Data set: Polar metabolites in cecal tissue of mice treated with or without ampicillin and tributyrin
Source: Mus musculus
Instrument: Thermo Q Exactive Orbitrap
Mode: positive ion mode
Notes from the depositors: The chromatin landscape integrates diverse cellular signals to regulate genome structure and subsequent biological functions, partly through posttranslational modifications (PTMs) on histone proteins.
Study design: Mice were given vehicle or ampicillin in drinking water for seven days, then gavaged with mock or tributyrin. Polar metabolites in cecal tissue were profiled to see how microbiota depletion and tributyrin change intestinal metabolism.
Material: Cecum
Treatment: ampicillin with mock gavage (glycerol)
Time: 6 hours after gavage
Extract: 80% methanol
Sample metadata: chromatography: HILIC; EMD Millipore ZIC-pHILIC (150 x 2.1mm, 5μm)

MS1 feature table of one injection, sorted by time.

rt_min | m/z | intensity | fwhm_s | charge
2.73 | 538.351 | 2.0e5 | 9 | -
2.73 | 466.389 | 1.0e5 | 7 | -
2.76 | 300.290 | 2.4e5 | 9 | 1
2.76 | 207.123 | 1.9e5 | 7 | -
2.76 | 167.107 | 1.7e5 | 29 | -
2.76 | 185.117 | 1.4e5 | 27 | -
2.76 | 224.149 | 1.2e5 | 7 | -
2.76 | 284.207 | 1.1e5 | 7 | -
2.76 | 225.133 | 1.1e5 | 12 | -
2.76 | 175.097 | 1.0e5 | 9 | -
2.76 | 142.086 | 9.7e4 | 11 | -
2.76 | 125.107 | 8.6e4 | 9 | -
2.76 | 138.091 | 8.2e4 | 16 | -
2.76 | 337.237 | 7.9e4 | 9 | -
2.76 | 85.065 | 7.9e4 | 30 | -
2.76 | 243.123 | 7.7e4 | 7 | -
2.76 | 414.215 | 7.4e4 | 7 | -
2.76 | 171.138 | 6.5e4 | 25 | -
2.76 | 112.076 | 6.5e4 | 14 | -
2.76 | 62.060 | 5.5e4 | 13 | -
2.76 | 169.133 | 5.2e4 | 22 | -
2.76 | 160.133 | 4.8e4 | 11 | -
2.76 | 297.084 | 4.6e4 | 13 | -
2.76 | 163.097 | 4.5e4 | 13 | -
2.76 | 476.374 | 3.8e5 | 9 | 1
2.76 | 462.291 | 2.7e5 | 9 | -
2.76 | 478.389 | 2.3e5 | 11 | 1
2.76 | 606.373 | 1.3e5 | 7 | -
2.76 | 673.526 | 1.0e5 | 9 | -
2.76 | 585.270 | 1.0e5 | 7 | -
2.79 | 132.102 | 5.0e5 | 27 | -
2.79 | 90.091 | 3.8e5 | 9 | -
2.79 | 196.097 | 3.5e5 | 7 | -
2.79 | 246.243 | 2.4e5 | 9 | -
2.79 | 189.112 | 2.2e5 | 7 | -
2.79 | 382.143 | 2.1e5 | 7 | -
2.79 | 174.149 | 1.8e5 | 9 | -
2.79 | 282.172 | 1.4e5 | 7 | -
2.79 | 204.105 | 1.4e5 | 7 | -
2.79 | 418.265 | 1.3e5 | 7 | -
2.79 | 262.238 | 1.3e5 | 9 | -
2.79 | 118.122 | 1.2e5 | 14 | -
2.79 | 117.102 | 1.2e5 | 14 | -
2.79 | 258.116 | 1.0e5 | 11 | -
2.79 | 262.123 | 6.8e4 | 5 | -
2.79 | 221.138 | 6.0e4 | 7 | -
2.79 | 340.196 | 5.3e4 | 9 | -
2.79 | 277.202 | 5.1e4 | 7 | -
2.79 | 606.449 | 4.8e5 | 11 | -
2.79 | 474.357 | 4.2e5 | 9 | 1
2.79 | 580.360 | 2.2e5 | 12 | -
2.79 | 548.407 | 1.3e5 | 9 | -
2.82 | 331.205 | 6.0e5 | 9 | -
2.82 | 238.165 | 4.4e5 | 9 | -
2.82 | 139.112 | 3.3e5 | 9 | -
2.82 | 279.144 | 3.0e5 | 9 | -
2.82 | 335.212 | 2.9e5 | 9 | -
2.82 | 217.105 | 2.9e5 | 5 | -
2.82 | 414.358 | 2.9e5 | 9 | -
2.82 | 122.027 | 2.8e5 | 11 | -
2.82 | 296.170 | 2.8e5 | 11 | -
2.82 | 374.238 | 2.2e5 | 7 | -
2.82 | 240.180 | 2.1e5 | 5 | -
2.82 | 126.034 | 1.2e5 | 9 | -
2.82 | 399.358 | 9.8e4 | 7 | -
2.82 | 165.112 | 9.6e4 | 7 | -
2.82 | 272.259 | 6.8e4 | 9 | -
2.82 | 184.170 | 6.8e4 | 9 | -
2.82 | 335.221 | 5.2e4 | 9 | -
2.82 | 592.469 | 5.1e5 | 11 | -
2.82 | 500.306 | 4.8e5 | 9 | -
2.82 | 578.417 | 3.9e5 | 11 | -
2.82 | 517.331 | 3.5e5 | 7 | -
2.82 | 440.373 | 3.5e5 | 9 | -
2.82 | 506.361 | 2.9e5 | 11 | -
2.82 | 456.280 | 2.2e5 | 7 | -
2.82 | 556.330 | 2.2e5 | 7 | -
2.82 | 604.433 | 1.5e5 | 9 | -
2.85 | 107.070 | 6.0e5 | 9 | -
2.85 | 72.971 | 5.8e5 | 11 | -
2.85 | 199.149 | 3.1e5 | 9 | -
2.85 | 422.326 | 3.1e5 | 9 | -
2.85 | 386.326 | 3.1e5 | 9 | -
2.85 | 353.232 | 2.4e5 | 21 | -
2.85 | 371.327 | 2.1e5 | 9 | -
2.85 | 358.295 | 1.6e5 | 5 | -
2.85 | 330.212 | 1.5e5 | 7 | -
2.85 | 126.022 | 1.4e5 | 5 | -
2.85 | 324.137 | 1.2e5 | 7 | -
2.85 | 301.285 | 1.2e5 | 5 | -
2.85 | 85.028 | 1.1e5 | 9 | -
2.85 | 85.027 | 1.1e5 | 7 | -
2.85 | 412.342 | 1.1e5 | 7 | -
2.85 | 392.279 | 9.5e4 | 7 | -
2.85 | 288.180 | 7.6e4 | 11 | -
2.85 | 350.163 | 5.1e4 | 7 | -
2.85 | 344.243 | 4.7e4 | 14 | -
2.85 | 666.433 | 5.7e5 | 7 | 1
2.85 | 468.368 | 5.5e5 | 9 | -
2.85 | 570.357 | 5.3e5 | 9 | -
2.85 | 515.316 | 5.2e5 | 7 | -
2.85 | 572.370 | 4.2e5 | 9 | -
2.85 | 603.292 | 3.0e5 | 7 | -
2.85 | 470.384 | 2.8e5 | 9 | -
2.85 | 753.448 | 2.7e5 | 7 | -
2.85 | 536.371 | 2.3e5 | 9 | -
2.85 | 554.324 | 1.9e5 | 11 | -
2.85 | 689.525 | 1.0e5 | 7 | -
2.87 | 240.102 | 5.4e5 | 9 | -
2.87 | 208.154 | 5.1e5 | 7 | -
2.87 | 218.085 | 4.4e5 | 9 | -
2.87 | 330.264 | 4.4e5 | 9 | 1
2.87 | 235.118 | 4.3e5 | 9 | -
2.87 | 343.295 | 4.2e5 | 9 | -
2.87 | 288.217 | 4.1e5 | 7 | -
2.87 | 326.378 | 3.9e5 | 7 | 1
2.87 | 172.097 | 3.7e5 | 12 | -
2.87 | 316.248 | 3.3e5 | 7 | -
2.87 | 298.347 | 3.2e5 | 7 | -
2.87 | 314.232 | 3.1e5 | 7 | -
2.87 | 227.175 | 3.1e5 | 9 | -
2.87 | 416.337 | 2.9e5 | 7 | -
2.87 | 368.280 | 2.8e5 | 7 | -
2.87 | 252.144 | 2.7e5 | 9 | -
2.87 | 353.174 | 2.7e5 | 5 | -
2.87 | 247.167 | 2.6e5 | 5 | -
2.87 | 174.112 | 2.5e5 | 11 | -
2.87 | 222.092 | 2.4e5 | 9 | -
2.87 | 258.243 | 2.3e5 | 7 | -
2.87 | 314.181 | 2.3e5 | 9 | -
2.87 | 299.149 | 2.3e5 | 9 | -
2.87 | 216.159 | 2.1e5 | 9 | -
2.87 | 230.175 | 2.0e5 | 9 | -
2.87 | 222.053 | 1.9e5 | 11 | -
2.87 | 362.254 | 1.8e5 | 9 | -
2.87 | 198.149 | 1.7e5 | 9 | -
2.87 | 302.196 | 1.7e5 | 7 | -
2.87 | 414.321 | 1.6e5 | 7 | -
2.87 | 266.196 | 1.5e5 | 7 | -
2.87 | 342.264 | 1.4e5 | 7 | -
2.87 | 131.070 | 1.2e5 | 16 | -
2.87 | 160.043 | 1.2e5 | 7 | -
2.87 | 317.189 | 1.2e5 | 9 | -
2.87 | 165.076 | 1.1e5 | 5 | -
2.87 | 303.174 | 1.0e5 | 7 | -
2.87 | 277.165 | 9.4e4 | 7 | -
2.87 | 275.142 | 9.4e4 | 9 | -
2.87 | 352.152 | 8.1e4 | 9 | -
2.87 | 248.149 | 7.4e4 | 11 | -
2.87 | 274.165 | 4.9e4 | 12 | -
2.87 | 287.233 | 4.5e4 | 11 | -
2.87 | 207.138 | 4.5e4 | 9 | -
2.88 | 797.467 | 6.1e5 | 7 | -
2.88 | 494.361 | 5.8e5 | 11 | -
2.88 | 508.340 | 5.1e5 | 9 | -
2.88 | 581.437 | 5.0e5 | 16 | -
2.88 | 531.309 | 4.1e5 | 9 | -
2.88 | 583.325 | 4.0e5 | 7 | -
2.88 | 601.335 | 3.8e5 | 9 | -
2.88 | 579.292 | 3.6e5 | 7 | -
2.88 | 599.394 | 3.5e5 | 5 | -
2.88 | 694.464 | 3.1e5 | 9 | -
2.88 | 529.294 | 3.1e5 | 7 | -
2.88 | 621.304 | 3.0e5 | 7 | -
2.88 | 593.332 | 2.7e5 | 7 | -
2.88 | 452.313 | 2.6e5 | 7 | -
2.88 | 597.302 | 2.5e5 | 7 | -
2.88 | 667.296 | 2.5e5 | 9 | -
2.88 | 695.468 | 2.3e5 | 7 | -
2.88 | 599.317 | 2.3e5 | 7 | -
2.88 | 692.448 | 1.7e5 | 7 | -
2.88 | 567.405 | 1.4e5 | 7 | -
2.90 | 192.069 | 5.4e5 | 9 | -
2.90 | 124.087 | 4.0e5 | 7 | -
2.90 | 60.045 | 3.2e5 | 85 | -
2.90 | 196.076 | 3.2e5 | 9 | -
2.90 | 206.139 | 2.2e5 | 9 | -
2.90 | 168.102 | 1.8e5 | 7 | -
2.90 | 234.134 | 1.4e5 | 7 | -
2.90 | 423.362 | 1.3e5 | 9 | -
2.90 | 270.315 | 1.3e5 | 11 | -
2.90 | 148.097 | 1.3e5 | 88 | -
2.90 | 360.274 | 1.2e5 | 7 | -
2.90 | 204.123 | 1.2e5 | 22 | -
2.90 | 202.144 | 9.7e4 | 9 | -
2.90 | 245.138 | 9.3e4 | 7 | -
2.90 | 186.112 | 8.8e4 | 7 | -
2.90 | 274.201 | 8.5e4 | 7 | -
2.90 | 286.201 | 8.4e4 | 7 | -
2.90 | 366.337 | 7.5e4 | 9 | -
2.90 | 213.123 | 7.4e4 | 7 | -
2.90 | 183.113 | 6.6e4 | 5 | -
2.90 | 215.128 | 6.4e4 | 9 | -
2.90 | 244.100 | 5.0e4 | 5 | -
2.90 | 216.123 | 4.8e4 | 9 | -
2.90 | 339.158 | 4.8e4 | 5 | -
2.90 | 139.075 | 4.7e4 | 7 | -
2.90 | 246.134 | 4.6e4 | 13 | -
2.91 | 441.373 | 4.1e5 | 9 | -
2.91 | 566.453 | 3.3e5 | 14 | -
2.91 | 594.485 | 2.9e5 | 18 | -
2.91 | 841.576 | 2.1e5 | 7 | -
2.91 | 815.690 | 2.0e5 | 14 | -
2.93 | 241.204 | 5.6e5 | 13 | 2
2.93 | 332.331 | 4.6e5 | 13 | 1
2.93 | 298.097 | 4.3e5 | 16 | 1
2.93 | 255.065 | 2.4e5 | 16 | -
2.93 | 125.071 | 2.3e5 | 11 | -
2.93 | 170.117 | 2.0e5 | 11 | -
2.93 | 397.415 | 8.1e4 | 9 | -
2.93 | 161.092 | 6.8e4 | 24 | -
2.93 | 304.212 | 5.4e4 | 9 | -
2.93 | 180.102 | 4.7e4 | 7 | -
2.93 | 112.076 | 4.5e4 | 35 | -
2.94 | 778.572 | 2.6e5 | 61 | -
2.94 | 793.556 | 2.5e5 | 60 | -
2.94 | 765.525 | 2.5e5 | 62 | -
2.94 | 795.608 | 2.4e5 | 33 | -
2.94 | 733.610 | 2.3e5 | 27 | -
2.94 | 771.608 | 2.3e5 | 37 | -
2.94 | 815.633 | 2.0e5 | 18 | 1
2.94 | 775.602 | 1.6e5 | 22 | -
2.96 | 101.071 | 2.0e5 | 13 | -
2.96 | 188.128 | 1.5e5 | 13 | -
2.96 | 284.331 | 1.2e5 | 18 | -
2.96 | 150.058 | 8.4e4 | 16 | -
2.96 | 128.070 | 8.2e4 | 40 | -
2.96 | 120.065 | 7.0e4 | 33 | -
2.96 | 331.284 | 7.0e4 | 35 | -
2.96 | 166.107 | 6.8e4 | 25 | -
2.96 | 198.112 | 6.5e4 | 13 | -
2.96 | 170.092 | 6.0e4 | 20 | -
2.96 | 62.060 | 5.1e4 | 261 | -
2.96 | 154.086 | 5.0e4 | 20 | -
2.97 | 702.540 | 5.5e5 | 59 | -
2.97 | 690.506 | 3.0e5 | 27 | 1
2.97 | 774.542 | 2.9e5 | 62 | -
2.97 | 605.550 | 1.6e5 | 16 | -
2.97 | 692.521 | 1.4e5 | 16 | -
2.99 | 190.107 | 5.2e5 | 20 | 1
2.99 | 246.170 | 5.0e5 | 13 | 1
2.99 | 157.170 | 6.6e4 | 50 | -
2.99 | 115.123 | 5.5e4 | 40 | -
2.99 | 126.066 | 5.4e4 | 42 | -
2.99 | 278.223 | 5.1e4 | 26 | -
3.00 | 654.331 | 3.5e5 | 114 | -
3.00 | 730.572 | 2.3e5 | 37 | -
3.00 | 830.568 | 2.2e5 | 44 | -
3.00 | 748.610 | 1.1e5 | 15 | -
3.00 | 720.548 | 9.9e4 | 50 | -
3.00 | 678.470 | 8.7e4 | 13 | -
3.00 | 843.665 | 7.7e4 | 22 | -
3.00 | 854.570 | 7.0e4 | 18 | -
3.02 | 150.112 | 1.4e5 | 26 | -
3.02 | 194.118 | 1.4e5 | 27 | -
3.02 | 139.098 | 1.1e5 | 11 | -
3.02 | 89.079 | 6.3e4 | 101 | -
3.02 | 102.066 | 5.0e4 | 98 | -
3.03 | 637.305 | 1.8e5 | 112 | 1
3.03 | 773.623 | 1.5e5 | 44 | -
3.03 | 797.587 | 1.1e5 | 61 | -
3.03 | 820.619 | 7.3e4 | 40 | 1
3.03 | 738.542 | 6.8e4 | 42 | -
3.05 | 304.300 | 2.3e5 | 31 | -
3.05 | 144.048 | 2.0e5 | 7 | -
3.05 | 106.086 | 1.7e5 | 26 | -
3.05 | 95.060 | 1.1e5 | 40 | -
3.05 | 100.039 | 6.1e4 | 51 | -
3.05 | 129.139 | 6.0e4 | 48 | -
3.05 | 114.055 | 4.7e4 | 103 | -
3.06 | 777.561 | 1.8e5 | 59 | -
3.06 | 478.321 | 1.1e5 | 18 | -
3.06 | 831.571 | 1.1e5 | 42 | -
3.06 | 822.538 | 5.4e4 | 31 | -
3.09 | 143.154 | 6.1e4 | 40 | -
3.09 | 84.056 | 5.5e4 | 85 | -
3.09 | 686.573 | 3.2e5 | 42 | -
3.09 | 716.610 | 5.8e4 | 22 | -
3.15 | 144.982 | 2.6e5 | 26 | -
3.15 | 74.096 | 2.1e5 | 38 | -
3.15 | 305.303 | 5.2e4 | 31 | -
3.15 | 655.335 | 1.4e5 | 114 | -
3.15 | 466.175 | 7.3e4 | 20 | -
3.18 | 234.077 | 4.6e4 | 28 | -
3.18 | 804.552 | 1.9e5 | 44 | -
3.18 | 687.576 | 1.6e5 | 33 | 1
3.18 | 796.524 | 1.4e5 | 37 | 1
3.18 | 742.633 | 1.2e5 | 39 | 1
3.18 | 798.539 | 1.1e5 | 39 | 1
3.18 | 685.576 | 8.2e4 | 28 | -
3.18 | 824.554 | 6.8e4 | 28 | -
3.18 | 740.556 | 6.7e4 | 35 | -
3.18 | 449.148 | 6.6e4 | 24 | -
3.18 | 739.510 | 5.8e4 | 55 | -
3.21 | 338.341 | 2.8e5 | 53 | -
3.21 | 124.052 | 1.2e5 | 79 | -
3.21 | 102.055 | 7.9e4 | 57 | -
3.21 | 714.604 | 3.5e5 | 50 | 1
3.21 | 704.521 | 8.5e4 | 37 | -
3.24 | 119.089 | 1.1e5 | 26 | -
3.24 | 101.115 | 4.8e4 | 109 | -
3.24 | 717.525 | 2.1e5 | 63 | -
3.24 | 778.536 | 7.6e4 | 42 | -
3.27 | 858.596 | 4.6e4 | 48 | -
3.30 | 61.040 | 3.0e5 | 90 | -
3.30 | 339.345 | 6.9e4 | 61 | -
3.30 | 705.526 | 5.4e4 | 33 | -
3.30 | 450.378 | 4.5e4 | 13 | -
3.33 | 297.084 | 4.7e4 | 99 | -
3.34 | 723.515 | 1.6e5 | 63 | -
3.34 | 764.596 | 5.8e4 | 29 | -
3.37 | 775.545 | 1.5e5 | 62 | -
3.40 | 738.506 | 1.3e5 | 72 | -
3.43 | 790.534 | 8.9e4 | 30 | 1
3.45 | 342.336 | 7.1e4 | 7 | -
3.46 | 746.510 | 4.6e4 | 13 | -
3.48 | 72.972 | 8.7e4 | 17 | -
3.49 | 449.323 | 4.6e4 | 9 | -
3.51 | 122.096 | 6.2e4 | 206 | -
3.55 | 258.116 | 6.5e4 | 20 | -
3.58 | 246.152 | 5.6e4 | 24 | -
3.58 | 640.441 | 5.0e4 | 9 | -
3.61 | 74.096 | 1.8e5 | 17 | -
3.64 | 351.017 | 5.0e4 | 24 | -
3.67 | 100.076 | 4.4e5 | 29 | -
3.70 | 132.077 | 1.2e5 | 96 | -
3.70 | 72.972 | 7.9e4 | 17 | -
3.80 | 453.167 | 6.3e4 | 17 | -
3.83 | 663.453 | 7.4e4 | 107 | -
3.91 | 285.076 | 8.6e4 | 26 | 1
3.91 | 217.104 | 7.1e4 | 55 | -
3.91 | 200.164 | 5.0e4 | 261 | -
3.92 | 676.453 | 4.8e4 | 39 | -
3.95 | 276.196 | 2.5e5 | 105 | 1
3.95 | 264.138 | 1.1e5 | 20 | -
3.95 | 147.076 | 7.9e4 | 87 | -
3.95 | 87.100 | 5.6e4 | 211 | -
3.95 | 594.376 | 6.6e4 | 65 | -
3.95 | 871.568 | 4.6e4 | 18 | -
3.98 | 100.076 | 5.5e5 | 28 | -
3.98 | 260.131 | 1.9e5 | 20 | -
3.98 | 154.069 | 7.9e4 | 85 | -
3.98 | 306.137 | 7.3e4 | 17 | -
3.98 | 144.927 | 6.5e4 | 68 | -
3.98 | 611.540 | 6.6e4 | 37 | -
3.98 | 622.407 | 5.3e4 | 68 | -
4.01 | 730.594 | 1.0e5 | 48 | -
4.04 | 701.558 | 4.9e5 | 66 | -
4.04 | 774.496 | 4.5e4 | 18 | -
4.07 | 414.215 | 5.3e4 | 77 | -
4.07 | 690.562 | 6.9e4 | 41 | -
4.07 | 636.422 | 4.8e4 | 52 | -
4.10 | 154.050 | 6.5e4 | 39 | -
4.10 | 702.563 | 1.7e5 | 39 | -
4.13 | 160.901 | 4.5e4 | 70 | -
4.14 | 874.543 | 1.1e5 | 33 | -
4.14 | 654.553 | 4.9e4 | 26 | -
4.17 | 623.503 | 2.5e5 | 37 | 1
4.17 | 613.518 | 6.0e4 | 31 | -
4.17 | 585.523 | 4.9e4 | 39 | -
4.20 | 629.546 | 4.0e5 | 44 | 1
4.20 | 859.531 | 3.4e5 | 41 | 1
4.20 | 597.487 | 2.1e5 | 35 | -
4.20 | 689.558 | 1.5e5 | 61 | -
4.20 | 865.575 | 7.5e4 | 44 | -
4.20 | 609.467 | 4.6e4 | 50 | -
4.23 | 857.516 | 8.9e4 | 42 | 1
4.23 | 655.565 | 6.2e4 | 41 | 1
4.23 | 875.546 | 4.9e4 | 31 | -
4.26 | 651.534 | 1.8e5 | 54 | 1
4.26 | 598.490 | 1.0e5 | 35 | -
4.28 | 299.149 | 6.4e4 | 41 | -
4.28 | 335.022 | 5.2e4 | 26 | -
4.29 | 675.543 | 2.1e5 | 54 | -
4.29 | 862.550 | 1.3e5 | 39 | -
4.29 | 653.549 | 1.1e5 | 44 | -
4.31 | 184.060 | 3.4e5 | 15 | 1
4.31 | 89.071 | 2.3e5 | 46 | -
4.31 | 233.915 | 1.8e5 | 11 | -
4.31 | 235.913 | 1.6e5 | 11 | -
4.31 | 190.053 | 1.2e5 | 13 | -
4.32 | 863.563 | 2.5e5 | 41 | -
4.32 | 773.493 | 1.0e5 | 15 | -
4.35 | 72.972 | 6.5e4 | 13 | -
4.35 | 576.506 | 5.9e5 | 37 | -
4.35 | 577.519 | 5.2e5 | 39 | -
4.35 | 854.572 | 2.9e5 | 39 | 1
4.35 | 861.546 | 2.2e5 | 37 | -
4.35 | 717.589 | 5.0e4 | 48 | -
4.38 | 840.573 | 5.5e5 | 59 | -
4.38 | 602.522 | 3.1e5 | 39 | -
4.38 | 721.584 | 2.4e5 | 57 | -
4.38 | 864.568 | 1.6e5 | 39 | -
4.38 | 638.336 | 9.1e4 | 109 | -
4.38 | 850.544 | 6.3e4 | 33 | -
4.38 | 589.518 | 5.0e4 | 37 | -
4.41 | 248.149 | 7.1e4 | 18 | -
4.41 | 578.522 | 2.3e5 | 42 | 1
4.41 | 573.487 | 1.2e5 | 37 | -
4.41 | 676.547 | 8.4e4 | 44 | -
